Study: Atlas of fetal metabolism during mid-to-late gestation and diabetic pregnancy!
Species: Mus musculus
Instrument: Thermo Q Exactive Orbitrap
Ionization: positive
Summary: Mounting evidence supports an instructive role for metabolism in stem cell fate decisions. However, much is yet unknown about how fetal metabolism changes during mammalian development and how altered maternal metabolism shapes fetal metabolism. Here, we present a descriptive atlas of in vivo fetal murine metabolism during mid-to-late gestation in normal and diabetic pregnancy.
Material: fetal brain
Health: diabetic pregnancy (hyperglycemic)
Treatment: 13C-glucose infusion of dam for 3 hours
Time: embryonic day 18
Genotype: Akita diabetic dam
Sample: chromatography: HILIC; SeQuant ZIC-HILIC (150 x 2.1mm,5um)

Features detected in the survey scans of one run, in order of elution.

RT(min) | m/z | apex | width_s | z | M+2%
12.18 | 147.101 | 9.0e4 | 16 | - | -
12.18 | 130.070 | 3.6e4 | 19 | - | -
12.18 | 130.047 | 3.3e4 | 19 | - | -
12.18 | 150.120 | 2.6e4 | 39 | - | -
12.18 | 212.051 | 2.5e4 | 69 | - | -
12.18 | 74.024 | 2.1e4 | 45 | - | -
12.18 | 505.255 | 1.8e4 | 17 | - | -
12.18 | 335.186 | 1.8e4 | 13 | - | -
12.18 | 169.133 | 1.7e4 | 318 | - | -
12.18 | 101.108 | 1.4e4 | 13 | - | -
12.18 | 89.108 | 1.1e4 | 76 | - | -
12.18 | 331.173 | 1.0e4 | 13 | - | -
12.18 | 118.052 | 9.7e3 | 102 | - | -
12.18 | 139.112 | 9.3e3 | 112 | - | -
12.23 | 147.104 | 1.1e5 | 29 | - | -
12.23 | 147.124 | 7.7e4 | 19 | - | -
12.23 | 147.103 | 5.4e4 | 26 | - | -
12.23 | 174.124 | 5.4e4 | 25 | - | -
12.23 | 512.146 | 5.2e4 | 16 | - | -
12.23 | 147.099 | 4.9e4 | 25 | - | -
12.23 | 130.102 | 2.3e4 | 29 | - | -
12.23 | 225.090 | 1.8e4 | 29 | - | -
12.23 | 252.137 | 1.5e4 | 23 | - | -
12.28 | 490.165 | 1.8e5 | 16 | 1 | -
12.28 | 212.130 | 1.3e5 | 62 | - | -
12.28 | 212.011 | 9.2e4 | 26 | 1 | -
12.28 | 212.174 | 8.6e4 | 19 | - | -
12.28 | 636.255 | 3.5e4 | 13 | - | -
12.28 | 439.210 | 1.2e4 | 32 | - | -
12.28 | 186.124 | 1.1e4 | 111 | - | -
12.34 | 506.128 | 4.4e4 | 26 | - | -
12.34 | 73.902 | 3.8e4 | 9 | - | -
12.34 | 492.138 | 3.3e4 | 19 | - | -
12.34 | 320.217 | 2.6e4 | 32 | - | -
12.34 | 385.244 | 2.2e4 | 19 | - | -
12.34 | 833.207 | 1.8e4 | 19 | - | -
12.34 | 935.354 | 1.7e4 | 12 | - | -
12.34 | 262.050 | 1.4e4 | 32 | - | -
12.34 | 206.102 | 9.8e3 | 16 | - | -
12.34 | 218.138 | 9.2e3 | 146 | - | -
12.39 | 789.250 | 2.4e5 | 16 | 1 | 11
12.39 | 492.182 | 1.8e5 | 16 | - | -
12.39 | 276.071 | 1.4e5 | 19 | 1 | -
12.39 | 212.177 | 1.4e5 | 39 | - | -
12.39 | 212.061 | 1.4e5 | 53 | - | -
12.39 | 986.194 | 1.2e5 | 16 | 1 | -
12.39 | 194.044 | 1.1e5 | 16 | - | -
12.39 | 286.055 | 1.0e5 | 19 | - | -
12.39 | 681.100 | 1.0e5 | 16 | 1 | -
12.39 | 367.134 | 9.2e4 | 16 | - | -
12.39 | 258.060 | 7.4e4 | 19 | - | -
12.39 | 212.055 | 7.3e4 | 16 | - | -
12.39 | 213.094 | 7.1e4 | 69 | - | -
12.39 | 811.221 | 5.7e4 | 19 | 1 | 41
12.39 | 981.242 | 5.2e4 | 13 | - | -
12.39 | 533.164 | 5.0e4 | 23 | - | -
12.39 | 643.145 | 4.7e4 | 13 | - | -
12.39 | 397.108 | 4.6e4 | 13 | - | -
12.39 | 383.217 | 4.5e4 | 69 | 1 | -
12.39 | 679.268 | 4.2e4 | 16 | - | -
12.39 | 571.120 | 4.0e4 | 16 | - | -
12.39 | 73.352 | 3.0e4 | 13 | - | -
12.39 | 80.518 | 2.8e4 | 16 | - | -
12.39 | 546.158 | 2.8e4 | 16 | - | -
12.39 | 212.116 | 2.6e4 | 59 | - | -
12.39 | 240.050 | 2.6e4 | 19 | - | -
12.39 | 257.149 | 2.6e4 | 49 | - | -
12.39 | 827.197 | 2.4e4 | 12 | - | -
12.39 | 212.071 | 2.3e4 | 56 | - | -
12.39 | 212.120 | 2.1e4 | 46 | - | -
12.39 | 173.128 | 1.5e4 | 294 | - | -
12.39 | 244.117 | 1.4e4 | 29 | - | -
12.39 | 198.097 | 1.3e4 | 50 | - | -
12.39 | 166.049 | 1.2e4 | 66 | - | -
12.39 | 104.059 | 1.1e4 | 70 | - | -
12.39 | 238.179 | 1.0e4 | 117 | - | -
12.39 | 104.099 | 9.8e3 | 66 | - | -
12.39 | 118.120 | 9.6e3 | 63 | - | -
12.39 | 118.072 | 9.6e3 | 77 | - | -
12.39 | 330.202 | 9.5e3 | 46 | - | -
12.44 | 353.118 | 1.2e5 | 16 | 1 | -
12.44 | 256.165 | 1.2e5 | 459 | - | -
12.44 | 322.143 | 6.6e4 | 16 | - | -
12.44 | 490.149 | 5.5e4 | 22 | 1 | -
12.44 | 322.233 | 5.4e4 | 22 | - | -
12.44 | 130.050 | 4.3e4 | 26 | - | -
12.44 | 876.212 | 2.9e4 | 13 | - | -
12.44 | 212.135 | 2.8e4 | 86 | - | -
12.44 | 321.998 | 2.6e4 | 13 | - | -
12.44 | 212.078 | 2.5e4 | 42 | - | -
12.44 | 382.200 | 2.2e4 | 29 | - | -
12.44 | 667.106 | 2.0e4 | 16 | - | -
12.44 | 84.044 | 1.9e4 | 13 | - | -
12.44 | 87.007 | 1.6e4 | 13 | - | -
12.44 | 400.053 | 1.6e4 | 13 | - | -
12.44 | 348.072 | 1.4e4 | 16 | - | -
12.44 | 258.109 | 1.3e4 | 22 | - | -
12.44 | 215.102 | 1.2e4 | 63 | - | -
12.44 | 262.143 | 1.2e4 | 101 | - | -
12.44 | 316.162 | 1.0e4 | 13 | - | -
12.44 | 550.190 | 1.0e4 | 13 | - | -
12.44 | 83.061 | 9.2e3 | 66 | - | -
12.44 | 224.128 | 8.5e3 | 264 | - | -
12.44 | 299.305 | 8.2e3 | 46 | - | -
12.49 | 385.072 | 1.2e5 | 26 | 1 | 11
12.49 | 212.014 | 1.2e5 | 53 | 1 | -
12.49 | 496.187 | 8.6e4 | 16 | 1 | -
12.49 | 401.049 | 6.3e4 | 26 | - | -
12.49 | 321.927 | 6.0e4 | 13 | - | -
12.49 | 687.110 | 5.2e4 | 26 | 1 | -
12.49 | 212.081 | 4.5e4 | 56 | - | -
12.49 | 102.055 | 2.2e4 | 663 | - | -
12.49 | 703.077 | 1.7e4 | 23 | - | -
12.49 | 342.201 | 1.5e4 | 19 | - | -
12.49 | 290.268 | 1.4e4 | 461 | - | -
12.49 | 201.159 | 1.2e4 | 64 | - | -
12.49 | 370.233 | 1.0e4 | 83 | - | -
12.49 | 180.086 | 1.0e4 | 210 | - | -
12.49 | 129.066 | 1.0e4 | 56 | - | -
12.49 | 150.058 | 9.6e3 | 60 | - | -
12.55 | 175.112 | 2.1e5 | 27 | - | -
12.55 | 175.132 | 5.9e4 | 27 | - | -
12.55 | 407.054 | 4.8e4 | 26 | - | -
12.55 | 423.031 | 2.7e4 | 23 | - | -
12.55 | 382.014 | 1.9e4 | 33 | - | -
12.55 | 192.159 | 1.3e4 | 22 | - | -
12.55 | 459.048 | 1.2e4 | 23 | - | -
12.55 | 160.108 | 1.2e4 | 77 | - | -
12.55 | 117.066 | 9.4e3 | 271 | - | -
12.55 | 180.102 | 9.3e3 | 47 | - | -
12.55 | 167.147 | 8.4e3 | 61 | - | -
12.61 | 175.127 | 2.4e5 | 30 | - | -
12.61 | 175.108 | 1.2e5 | 27 | - | -
12.61 | 366.040 | 1.0e5 | 33 | 1 | -
12.61 | 518.171 | 6.4e4 | 17 | - | -
12.61 | 70.065 | 6.3e4 | 27 | - | -
12.61 | 130.097 | 4.7e4 | 24 | - | -
12.61 | 253.096 | 2.3e4 | 30 | - | -
12.61 | 388.022 | 2.3e4 | 26 | - | -
12.61 | 464.003 | 1.8e4 | 19 | - | -
12.61 | 621.694 | 1.8e4 | 10 | - | -
12.61 | 429.036 | 1.3e4 | 13 | - | -
12.61 | 341.002 | 1.1e4 | 47 | - | -
12.61 | 217.179 | 9.7e3 | 44 | - | -
12.61 | 188.092 | 9.0e3 | 27 | - | -
12.66 | 158.092 | 2.3e5 | 27 | 1 | -
12.66 | 219.108 | 8.0e4 | 24 | - | -
12.66 | 178.129 | 5.4e4 | 30 | - | -
12.66 | 442.022 | 2.0e4 | 26 | - | -
12.66 | 157.108 | 1.7e4 | 20 | - | -
12.66 | 179.132 | 1.3e4 | 20 | - | -
12.66 | 87.079 | 1.3e4 | 20 | - | -
12.66 | 213.065 | 1.3e4 | 59 | - | -
12.66 | 243.137 | 1.3e4 | 34 | - | -
12.66 | 464.018 | 1.2e4 | 13 | - | -
12.66 | 117.139 | 8.3e3 | 65 | - | -
12.66 | 331.173 | 8.1e3 | 23 | - | -
12.71 | 175.177 | 1.5e5 | 17 | - | -
12.71 | 219.082 | 9.4e4 | 27 | 1 | -
12.71 | 175.103 | 8.6e4 | 30 | - | -
12.71 | 349.230 | 7.3e4 | 17 | - | -
12.71 | 175.136 | 6.7e4 | 14 | - | -
12.71 | 254.092 | 5.3e4 | 27 | - | -
12.71 | 371.212 | 3.3e4 | 17 | - | -
12.71 | 295.077 | 2.7e4 | 23 | - | -
12.71 | 212.111 | 1.7e4 | 76 | - | -
12.71 | 179.090 | 1.4e4 | 23 | - | -
12.71 | 73.064 | 1.4e4 | 24 | - | -
12.71 | 235.098 | 1.2e4 | 20 | - | -
12.71 | 408.187 | 1.2e4 | 17 | - | -
12.71 | 295.118 | 1.2e4 | 17 | - | -
12.71 | 313.075 | 9.6e3 | 24 | - | -
12.71 | 295.065 | 9.3e3 | 13 | - | -
12.71 | 117.102 | 8.9e3 | 235 | - | -
12.71 | 242.157 | 8.8e3 | 34 | - | -
12.71 | 124.044 | 8.2e3 | 94 | - | -
12.77 | 146.165 | 9.8e4 | 438 | - | -
12.77 | 238.114 | 9.4e4 | 27 | 1 | 11
12.77 | 276.195 | 8.6e4 | 535 | - | -
12.77 | 175.152 | 6.9e4 | 13 | - | -
12.77 | 237.080 | 5.3e4 | 23 | - | -
12.77 | 136.021 | 4.1e4 | 109 | - | -
12.77 | 213.074 | 2.5e4 | 27 | - | -
12.77 | 212.138 | 2.0e4 | 24 | - | -
12.77 | 235.056 | 1.5e4 | 20 | - | -
12.77 | 391.052 | 1.5e4 | 23 | - | -
12.77 | 317.059 | 1.5e4 | 20 | - | -
12.77 | 259.075 | 1.4e4 | 17 | - | -
12.77 | 317.046 | 1.2e4 | 17 | - | -
12.77 | 82.014 | 1.1e4 | 174 | - | -
12.77 | 710.362 | 1.0e4 | 44 | - | -
12.77 | 447.346 | 9.7e3 | 41 | - | -
12.77 | 73.065 | 9.2e3 | 594 | - | -
12.77 | 218.138 | 8.7e3 | 232 | - | -
12.77 | 145.097 | 7.2e3 | 262 | - | -
12.83 | 257.152 | 2.9e4 | 41 | - | -
12.83 | 212.057 | 2.6e4 | 10 | - | -
12.83 | 176.061 | 1.3e4 | 24 | - | -
12.83 | 175.081 | 1.2e4 | 20 | - | -
12.83 | 122.060 | 8.0e3 | 259 | - | -
